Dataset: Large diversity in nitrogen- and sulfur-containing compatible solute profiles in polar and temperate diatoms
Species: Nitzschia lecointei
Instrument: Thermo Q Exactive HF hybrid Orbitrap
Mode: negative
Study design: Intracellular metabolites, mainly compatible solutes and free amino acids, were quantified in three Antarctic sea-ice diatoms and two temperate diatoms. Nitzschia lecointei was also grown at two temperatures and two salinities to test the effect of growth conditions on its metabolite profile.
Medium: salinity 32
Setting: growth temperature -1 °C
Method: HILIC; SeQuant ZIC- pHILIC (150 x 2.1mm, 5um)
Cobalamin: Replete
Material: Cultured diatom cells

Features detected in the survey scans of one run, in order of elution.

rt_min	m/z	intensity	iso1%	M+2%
0.08	88.987	7.2e5	-	-
0.08	112.039	6.6e5	-	-
0.08	143.035	6.5e5	-	-
0.08	141.019	4.3e5	-	-
0.08	121.028	3.5e5	-	-
0.08	126.019	3.4e5	-	-
0.08	112.014	2.8e5	-	-
0.08	124.015	2.8e5	-	-
0.08	128.034	2.5e5	-	-
0.08	138.019	2.3e5	-	-
0.08	73.016	1.8e5	-	-
0.10	88.003	6.5e5	-	-
0.10	73.028	5.5e5	-	-
0.10	112.003	5.3e5	-	-
0.10	92.049	4.5e5	-	-
0.10	99.008	4.0e5	-	-
0.10	101.023	3.8e5	-	-
0.10	132.899	3.6e5	-	-
0.10	146.024	3.4e5	-	-
0.10	87.044	3.0e5	-	-
0.10	123.008	3.0e5	-	-
0.10	137.891	2.6e5	-	-
0.10	111.008	2.5e5	-	-
0.10	89.023	2.2e5	-	-
0.10	157.011	1.9e5	-	-
0.10	113.023	1.9e5	-	-
0.10	98.955	1.8e5	-	-
0.10	139.998	1.4e5	-	-
0.10	127.003	1.2e5	-	-
0.10	139.003	1.1e5	-	-
0.10	99.044	9.1e4	-	-
0.10	109.028	8.8e4	-	-
0.10	125.023	8.7e4	-	-
0.10	198.023	7.6e4	-	-
0.15	60.967	3.3e5	-	-
0.15	325.185	1.6e5	-	-
0.15	154.087	1.6e5	-	-
0.15	129.091	8.2e4	-	-
0.16	283.637	1.3e5	-	-
0.18	61.026	2.1e5	-	-
0.18	60.978	1.9e5	-	-
0.18	199.170	1.7e5	-	-
0.18	227.201	1.5e5	-	-
0.20	61.115	4.7e5	-	-
0.20	101.060	1.8e5	-	-
0.23	130.040	5.9e5	-	-
0.23	121.051	5.2e5	-	-
0.23	227.572	2.2e5	-	-
0.23	138.910	2.0e5	-	-
0.23	256.847	1.7e5	-	-
0.23	115.039	1.6e5	-	-
0.23	239.140	1.3e5	-	-
0.24	60.947	4.0e5	-	-
0.24	61.036	3.3e5	-	-
0.24	61.004	2.3e5	-	-
0.24	61.998	2.1e5	-	-
0.26	195.905	1.8e5	-	-
0.29	133.051	7.0e5	-	-
0.29	61.115	6.7e5	-	-
0.29	123.055	6.5e5	-	-
0.29	60.869	6.3e5	-	-
0.29	81.045	6.2e5	-	-
0.29	136.051	6.2e5	-	-
0.29	110.035	5.9e5	-	-
0.29	138.066	5.6e5	-	-
0.29	150.066	5.6e5	-	-
0.29	111.055	5.4e5	-	-
0.29	163.062	4.8e5	-	-
0.29	157.051	4.5e5	-	-
0.29	65.997	3.7e5	-	-
0.29	61.027	3.6e5	-	-
0.29	214.080	3.1e5	-	-
0.29	173.083	2.5e5	-	-
0.29	97.040	1.8e5	-	-
0.31	115.920	7.9e4	-	-
0.32	201.906	1.6e5	-	-
0.34	60.869	6.0e5	-	-
0.34	61.004	4.7e5	-	-
0.34	60.979	3.8e5	-	-
0.34	116.933	3.2e5	-	-
0.34	61.004	2.8e5	-	-
0.34	61.027	2.7e5	-	-
0.34	114.055	8.4e4	-	-
0.36	60.967	5.8e5	-	-
0.36	60.980	2.0e5	-	-
0.37	227.202	1.3e5	-	-
0.42	157.012	1.2e5	-	-
0.44	194.905	7.3e5	-	-
0.44	122.035	1.1e5	-	-
0.45	137.940	1.5e5	-	-
0.47	186.078	2.1e5	-	-
0.47	227.565	2.1e5	-	-
0.50	60.967	2.8e5	-	-
0.52	143.107	1.9e5	-	-
0.55	60.979	2.6e5	-	-
0.56	100.003	1.1e5	-	-
0.56	90.970	1.0e5	-	-
0.58	101.023	8.9e4	-	-
0.59	91.021	2.2e5	-	-
0.59	100.985	1.7e5	-	-
